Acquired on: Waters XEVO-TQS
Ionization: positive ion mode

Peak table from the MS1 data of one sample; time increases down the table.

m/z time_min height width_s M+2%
184.731 2.90 2.8e6 51 -
155.864 2.90 2.8e6 35 -
157.401 2.90 2.6e6 28 -
159.129 2.90 2.6e6 38 -
166.873 2.90 2.5e6 35 -
165.721 2.90 2.4e6 60 -
182.683 2.90 2.3e6 63 -
140.567 2.90 2.3e6 51 -
125.014 2.90 2.2e6 35 -
184.859 2.90 2.2e6 41 -
356.905 2.90 2.0e6 35 -
144.152 2.90 1.9e6 28 -
201.628 2.90 1.9e6 25 -
166.233 2.90 1.8e6 22 -
183.835 2.95 5.5e6 32 -
344.488 2.95 5.5e6 16 -
345.064 2.95 5.5e6 19 -
123.606 2.95 5.5e6 44 -
345.128 2.95 5.4e6 9 -
297.828 2.95 5.4e6 16 -
338.919 2.95 5.3e6 19 -
262.369 2.95 5.3e6 16 -
338.983 2.95 5.2e6 22 -
124.246 2.95 5.2e6 41 -
159.001 2.95 5.2e6 19 -
183.643 2.95 5.1e6 35 -
184.027 2.95 5.1e6 35 -
202.204 2.95 5.0e6 35 -
338.535 2.95 4.8e6 16 -
297.956 2.95 4.8e6 22 -
202.076 2.95 4.8e6 28 -
201.948 2.95 4.7e6 35 -
297.764 2.95 4.6e6 28 -
344.552 2.95 4.6e6 16 -
140.887 2.95 4.6e6 16 -
202.268 2.95 4.6e6 38 -
158.681 2.95 4.5e6 19 -
201.820 2.95 4.5e6 32 -
180.378 2.95 4.4e6 19 -
201.756 2.95 4.4e6 22 -
200.348 2.95 4.3e6 32 -
201.244 2.95 4.2e6 28 -
123.542 2.95 4.2e6 51 -
158.937 2.95 4.1e6 16 -
183.515 2.95 4.1e6 13 -
159.705 2.95 4.1e6 35 -
140.951 2.95 4.1e6 19 -
201.692 2.95 4.0e6 25 -
159.065 2.95 4.0e6 22 -
263.265 2.95 4.0e6 19 -
344.424 2.95 4.0e6 19 -
158.873 2.95 3.9e6 22 -
202.332 2.95 3.9e6 13 -
158.745 2.95 3.9e6 22 -
298.020 2.95 3.9e6 35 -
297.636 2.95 3.8e6 28 -
278.882 2.95 3.8e6 76 -
200.412 2.95 3.7e6 25 -
159.769 2.95 3.7e6 41 -
159.193 2.95 3.7e6 25 -
247.008 2.95 3.7e6 16 -
282.083 2.95 3.5e6 16 -
281.955 2.95 3.5e6 22 -
185.115 2.95 3.5e6 38 -
246.944 2.95 3.5e6 22 -
158.553 2.95 3.4e6 22 -
167.001 2.95 3.4e6 47 -
158.617 2.95 3.3e6 22 -
166.105 2.95 3.3e6 73 -
298.084 2.95 3.3e6 41 -
199.388 2.95 3.2e6 25 -
174.810 2.95 3.2e6 38 -
247.072 2.95 3.2e6 22 -
140.759 2.95 3.1e6 25 -
158.809 2.95 3.1e6 28 -
167.065 2.95 2.9e6 47 -
278.626 2.95 2.9e6 28 -
184.283 2.95 2.8e6 44 -
165.337 2.95 2.8e6 32 -
124.310 2.95 2.8e6 38 -
124.822 2.95 2.7e6 28 -
185.051 2.95 2.7e6 41 -
246.624 2.95 2.7e6 28 -
184.923 2.95 2.7e6 41 -
298.148 2.95 2.6e6 41 -
281.699 2.95 2.6e6 22 -
183.195 2.95 2.6e6 70 -
174.746 2.95 2.5e6 41 -
304.228 2.95 2.5e6 68 -
175.066 2.95 2.5e6 32 -
281.763 2.95 2.5e6 25 -
278.690 2.95 2.5e6 60 -
297.444 2.95 2.5e6 22 -
246.560 2.95 2.4e6 19 -
182.619 2.95 2.4e6 35 -
167.129 2.95 2.4e6 54 -
155.736 2.95 2.4e6 22 -
282.019 2.95 2.3e6 22 -
358.889 2.95 2.2e6 87 -
180.122 2.95 2.1e6 92 -
278.562 3.01 2.9e6 60 -
165.849 3.01 2.3e6 66 -
183.259 3.01 1.7e6 89 -
250.784 3.06 4.1e6 76 -
268.129 3.06 3.5e6 70 -
252.768 3.06 3.2e6 76 -
251.168 3.06 2.5e6 83 -
166.617 3.06 2.4e6 28 -
253.152 3.06 2.2e6 96 -
267.361 3.06 2.0e6 60 -
179.866 3.06 2.0e6 115 -
304.420 3.06 1.8e6 51 -
269.858 3.11 4.7e6 70 -
269.986 3.11 4.2e6 89 -
267.489 3.11 4.0e6 90 -
270.050 3.11 3.8e6 114 -
250.912 3.11 3.5e6 70 -
269.538 3.11 3.3e6 98 -
250.976 3.11 3.1e6 128 -
252.576 3.11 2.7e6 134 -
166.809 3.11 2.3e6 66 -
146.648 3.11 1.5e6 71 -
267.745 3.16 5.2e6 54 -
358.569 3.16 2.6e6 54 -
146.712 3.16 2.4e6 32 -
358.505 3.16 1.8e6 87 -
267.873 3.22 5.7e6 66 -
267.681 3.22 5.4e6 73 -
268.001 3.22 5.4e6 76 -
267.937 3.22 4.8e6 57 -
269.922 3.22 4.5e6 95 -
250.592 3.22 4.2e6 60 -
250.720 3.22 4.0e6 124 -
250.848 3.22 3.8e6 118 -
252.832 3.22 3.8e6 73 -
267.425 3.22 3.1e6 79 -
179.930 3.22 2.3e6 32 -
358.633 3.22 2.3e6 35 -
359.017 3.22 2.1e6 61 -
358.761 3.22 2.0e6 64 -
267.809 3.27 5.4e6 44 -
268.065 3.27 5.3e6 51 -
269.730 3.27 4.9e6 76 -
267.617 3.27 4.1e6 70 -
252.704 3.27 3.5e6 82 -
250.528 3.27 3.2e6 66 -
395.052 3.27 2.4e6 93 -
254.880 3.27 1.4e6 22 -
269.666 3.32 4.3e6 63 -
251.104 3.32 2.8e6 44 -
395.180 3.32 2.7e6 52 -
341.799 3.32 1.6e6 83 -
158.297 3.32 1.4e6 25 -
179.802 3.32 1.3e6 32 -
269.794 3.37 4.6e6 70 -
250.656 3.37 4.4e6 44 -
267.553 3.37 4.2e6 92 -
269.474 3.37 3.7e6 60 -
252.960 3.37 3.5e6 66 -
250.464 3.37 2.8e6 102 -
145.240 3.37 2.6e6 32 -
358.377 3.37 2.1e6 80 -
421.742 3.37 2.1e6 134 -
304.100 3.37 2.1e6 74 -
179.674 3.37 1.9e6 83 -
146.968 3.37 1.8e6 38 -
149.912 3.37 1.5e6 41 -
252.512 3.43 3.2e6 83 -
253.024 3.43 2.5e6 143 -
421.614 3.43 2.4e6 68 -
395.244 3.43 2.3e6 58 -
421.806 3.43 2.1e6 121 -
303.844 3.43 1.9e6 47 -
250.336 3.43 1.7e6 32 -
272.034 3.43 1.3e6 16 -
297.636 3.43 1.2e6 41 -
252.896 3.48 4.4e6 58 -
270.114 3.48 3.6e6 60 -
395.116 3.48 2.6e6 77 -
394.796 3.48 2.4e6 74 -
394.540 3.48 1.7e6 109 -
356.649 3.48 1.4e6 44 -
366.633 3.48 1.4e6 42 -
339.687 3.48 1.2e6 22 -
269.602 3.53 3.9e6 76 -
269.410 3.53 3.1e6 70 -
253.088 3.53 2.8e6 64 -
394.924 3.53 2.5e6 115 -
421.870 3.53 2.4e6 83 -
270.242 3.53 1.9e6 22 -
341.927 3.53 1.8e6 52 -
270.178 3.53 1.7e6 83 -
428.654 3.53 9.8e5 25 -
252.640 3.59 4.0e6 70 -
251.040 3.59 3.2e6 87 -
394.988 3.59 2.4e6 83 -
395.436 3.59 1.8e6 22 -
422.318 3.59 1.8e6 71 -
142.231 3.59 1.6e6 32 -
297.764 3.64 2.9e6 35 -
394.732 3.64 2.4e6 77 -
394.860 3.64 2.1e6 156 -
394.604 3.64 1.8e6 128 -
268.257 3.64 1.8e6 41 -
339.815 3.64 1.2e6 35 -
255.072 3.64 1.0e6 16 -
422.190 3.69 2.9e6 102 -
421.998 3.69 2.5e6 83 -
341.607 3.69 1.5e6 87 -
366.761 3.69 1.5e6 25 -
395.372 3.69 1.5e6 39 -
149.720 3.69 1.5e6 68 -
339.751 3.69 1.4e6 38 -
271.970 3.69 1.1e6 36 -
348.072 3.74 3.5e6 33 -
394.668 3.74 2.1e6 80 -
366.889 3.74 1.7e6 83 -
367.017 3.74 1.6e6 68 -
271.906 3.74 1.3e6 26 -
347.880 3.80 3.3e6 33 -
422.062 3.80 2.4e6 41 -
395.308 3.80 1.7e6 49 -
149.784 3.80 1.6e6 22 -
341.671 3.80 1.5e6 90 -
422.382 3.85 8.7e5 26 -
421.678 3.90 2.6e6 61 -
180.058 3.90 2.0e6 115 -
180.250 3.90 1.5e6 71 -
341.543 3.90 1.5e6 112 -
163.481 3.90 1.3e6 23 -
150.104 3.90 1.3e6 87 -
164.249 3.95 1.8e6 90 -
278.626 3.95 1.6e6 90 -
180.378 3.95 1.4e6 26 -
124.310 3.95 1.3e6 30 -
366.953 3.95 1.2e6 68 -
235.743 3.95 1.2e6 30 -
347.560 4.03 2.7e6 20 -
358.697 4.03 2.1e6 83 -
181.723 4.03 1.5e6 68 -
146.904 4.03 1.3e6 102 -
356.585 4.08 1.6e6 30 -
140.887 4.08 1.2e6 30 -
180.186 4.13 1.6e6 106 -
279.202 4.18 1.5e6 20 -
165.849 4.18 1.2e6 26 -
366.569 4.18 1.1e6 49 -
119.126 4.24 1.4e6 57 -
235.679 4.24 9.7e5 16 -
141.079 4.29 1.6e6 19 -
184.155 4.29 1.1e6 25 -
234.015 4.29 1.0e6 28 -
359.081 4.29 8.1e5 32 -
235.615 4.29 8.1e5 41 -
135.895 4.34 1.5e6 38 -
298.084 4.34 1.4e6 28 -
339.815 4.34 1.4e6 22 -
213.789 4.34 8.2e5 25 -
147.160 4.39 1.6e6 39 -
118.870 4.39 1.3e6 58 -
183.067 4.39 1.2e6 68 -
267.361 4.39 1.0e6 36 -
255.904 4.39 9.6e5 22 -
199.452 4.39 7.8e5 19 -
165.913 4.45 1.2e6 47 -
339.559 4.45 1.0e6 25 -
233.887 4.50 2.0e6 44 -
233.951 4.50 1.6e6 73 -
145.240 4.50 1.4e6 83 -
233.823 4.50 1.2e6 58 -
182.683 4.50 1.2e6 45 -
184.027 4.50 1.2e6 22 -
144.408 4.50 1.0e6 22 -
367.209 4.50 9.6e5 38 -
149.656 4.50 9.3e5 25 -
279.074 4.55 2.9e6 28 -
179.802 4.55 2.4e6 35 -
139.287 4.55 1.2e6 28 -
141.719 4.55 1.1e6 22 -
179.930 4.61 2.2e6 68 -
279.138 4.61 1.6e6 92 -
119.318 4.61 1.1e6 41 -
200.284 4.61 1.0e6 47 -
254.880 4.61 8.4e5 28 -
202.076 4.66 6.7e5 25 -
119.190 4.71 1.6e6 22 -
149.784 4.71 1.3e6 22 -
213.981 4.71 1.2e6 47 -
235.679 4.71 8.6e5 22 -
118.678 4.71 8.3e5 38 -
142.039 4.71 8.2e5 13 -
251.232 4.71 7.7e5 32 -
278.754 4.76 1.7e6 41 -
182.875 4.76 1.5e6 25 -
142.103 4.76 1.2e6 54 -
279.266 4.76 8.8e5 35 -
395.436 4.76 8.4e5 22 -
119.062 4.82 1.5e6 47 -
250.336 4.87 1.7e6 51 -
296.612 4.87 1.5e6 38 -
269.346 4.87 1.2e6 25 -
255.008 4.87 9.2e5 25 -
297.508 4.87 8.9e5 22 -
255.584 4.92 1.6e6 16 -
149.912 4.92 1.5e6 22 -
146.712 4.92 1.3e6 60 -
395.372 4.92 9.8e5 16 -
179.610 4.92 9.6e5 28 -
278.562 4.98 1.4e6 57 -
304.164 4.98 8.4e5 19 -
421.614 5.03 1.4e6 28 -
256.545 5.03 1.2e6 32 -
146.840 5.03 1.1e6 38 -
254.432 5.03 1.1e6 22 -
367.017 5.08 7.6e5 25 -
278.882 5.13 2.1e6 51 -
149.656 5.13 1.0e6 35 -
161.433 5.13 9.4e5 16 -
279.202 5.19 1.5e6 22 -
165.977 5.24 1.4e6 38 -
179.354 5.24 1.1e6 38 -
367.145 5.24 9.5e5 22 -
143.832 5.24 9.2e5 32 -
149.848 5.29 1.4e6 60 -
272.034 5.29 1.3e6 25 -
118.870 5.29 1.0e6 35 -
256.737 5.29 1.0e6 25 -
180.314 5.29 8.9e5 22 -
150.040 5.29 8.9e5 47 -
465.777 5.29 7.1e5 22 -
146.776 5.34 1.7e6 44 -
179.674 5.34 1.4e6 51 -
422.254 5.34 1.1e6 32 -
303.780 5.34 1.1e6 25 -
254.752 5.34 9.5e5 35 -
119.190 5.34 9.5e5 35 -
268.770 5.34 6.5e5 28 -
165.785 5.40 1.7e6 44 -
135.959 5.40 1.4e6 22 -
395.244 5.40 1.3e6 28 -
184.795 5.40 9.6e5 41 -
180.378 5.45 1.5e6 63 -
184.219 5.45 1.1e6 22 -
183.707 5.45 1.0e6 25 -
124.822 5.45 1.0e6 25 -
149.976 5.50 2.7e6 22 -
165.337 5.50 2.1e6 22 -
166.937 5.50 1.0e6 63 -
200.988 5.50 1.0e6 22 -
124.054 5.55 5.1e6 32 -
164.697 5.55 4.8e6 51 -
164.633 5.55 4.3e6 54 -
166.169 5.55 2.2e6 22 -
182.747 5.55 1.6e6 38 -
421.934 5.55 1.5e6 19 -
180.250 5.55 1.3e6 22 -
182.555 5.55 1.0e6 35 -
165.849 5.55 9.9e5 16 -
164.441 5.55 9.4e5 35 -
123.990 5.61 5.1e6 51 -
123.926 5.61 4.4e6 54 -
123.798 5.61 4.3e6 51 -
124.182 5.61 4.3e6 73 -
123.606 5.61 3.3e6 51 -
166.873 5.61 1.9e6 35 -
125.078 5.61 1.6e6 28 -
167.129 5.61 1.5e6 79 -
125.974 5.61 1.2e6 25 -
124.950 5.61 1.2e6 19 -
165.721 5.61 1.0e6 41 -
147.032 5.61 9.9e5 35 -
164.953 5.66 4.8e6 57 -
165.081 5.66 4.5e6 51 -
123.734 5.66 3.6e6 41 -
165.913 5.66 1.4e6 25 -
183.771 5.66 1.0e6 28 -
164.761 5.71 4.2e6 44 -
183.067 5.71 2.1e6 38 -
184.155 5.71 1.1e6 35 -
164.569 5.77 4.9e6 28 -
164.505 5.77 3.0e6 32 -
278.754 5.77 1.6e6 19 -
123.862 5.82 4.7e6 57 -
124.118 5.82 4.6e6 47 -
124.246 5.82 4.3e6 28 -
165.209 5.82 4.3e6 38 -
165.273 5.82 3.0e6 47 -
163.993 5.82 2.4e6 16 -
182.811 5.82 2.1e6 92 -
182.939 5.82 2.0e6 28 -
183.003 5.82 2.0e6 44 -
182.875 5.82 1.9e6 44 -
199.516 5.87 5.5e6 32 -
171.802 5.87 5.4e6 28 -
171.738 5.87 4.8e6 32 -
181.787 5.87 4.7e6 25 -
214.429 5.87 4.6e6 28 -
171.866 5.87 4.6e6 32 -
143.960 5.87 4.4e6 32 -
172.058 5.87 4.4e6 35 -
